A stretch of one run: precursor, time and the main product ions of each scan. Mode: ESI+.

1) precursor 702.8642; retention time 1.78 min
strong (>30%): 226.9516 242.9252
medium (5-30%): 90.9776 106.9512 122.9248 158.9646 174.9387 294.9388 337.0155 337.0496 362.9243 378.9000
weak (<5%): 74.9856 82.8716 84.9812 242.9465 255.8771 376.0432 430.9136 460.0995 625.6388

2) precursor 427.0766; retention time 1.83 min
strong (>30%): 261.0278 279.0387 321.0490 381.0697 399.0803 427.0761
medium (5-30%): 170.9957 189.0070 201.0075 219.0176 231.0173 237.0275 243.0175 255.0380 257.2196 265.0236 291.0396 297.0497 339.0613 353.1675
weak (<5%): 93.0454 275.2149

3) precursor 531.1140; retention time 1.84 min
strong (>30%): 339.0861 369.0588
medium (5-30%): 195.0446 213.0557 237.0537 273.0557 279.0642 321.0772 337.0026 337.0379 346.3014 347.0671 351.0513

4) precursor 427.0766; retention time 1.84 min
strong (>30%): 261.0280 279.0385 321.0484
medium (5-30%): 53.9381 98.9760 111.9317 121.0750 170.9963 189.0070 201.0068 219.0171 237.0280 243.0181 256.2588 265.0240 265.0797 273.0272 291.0381 351.0593 381.0680 388.1652 427.0748
weak (<5%): 69.8906

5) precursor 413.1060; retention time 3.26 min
strong (>30%): 413.1026
medium (5-30%): 203.0526 233.1505
weak (<5%): 62.9174 210.0962

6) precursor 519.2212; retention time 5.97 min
strong (>30%): 519.2182
medium (5-30%): 205.0467 266.0755
weak (<5%): 214.0443 303.0499

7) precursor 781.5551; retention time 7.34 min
strong (>30%): 184.0732
medium (5-30%): 185.0767 781.5551
weak (<5%): 124.9998 186.0776

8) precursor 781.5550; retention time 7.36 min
strong (>30%): 184.0732
medium (5-30%): 185.0767 781.5548
weak (<5%): 125.0000 186.0778

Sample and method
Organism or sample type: Euphorbia tirucalli
MS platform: Orbitrap Fusion
Study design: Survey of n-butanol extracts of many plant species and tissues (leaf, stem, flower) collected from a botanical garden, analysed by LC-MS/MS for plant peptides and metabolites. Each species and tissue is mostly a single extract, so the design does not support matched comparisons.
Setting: botanical garden, adult live plants
Material: leaf
Study: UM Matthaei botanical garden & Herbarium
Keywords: Plant peptides
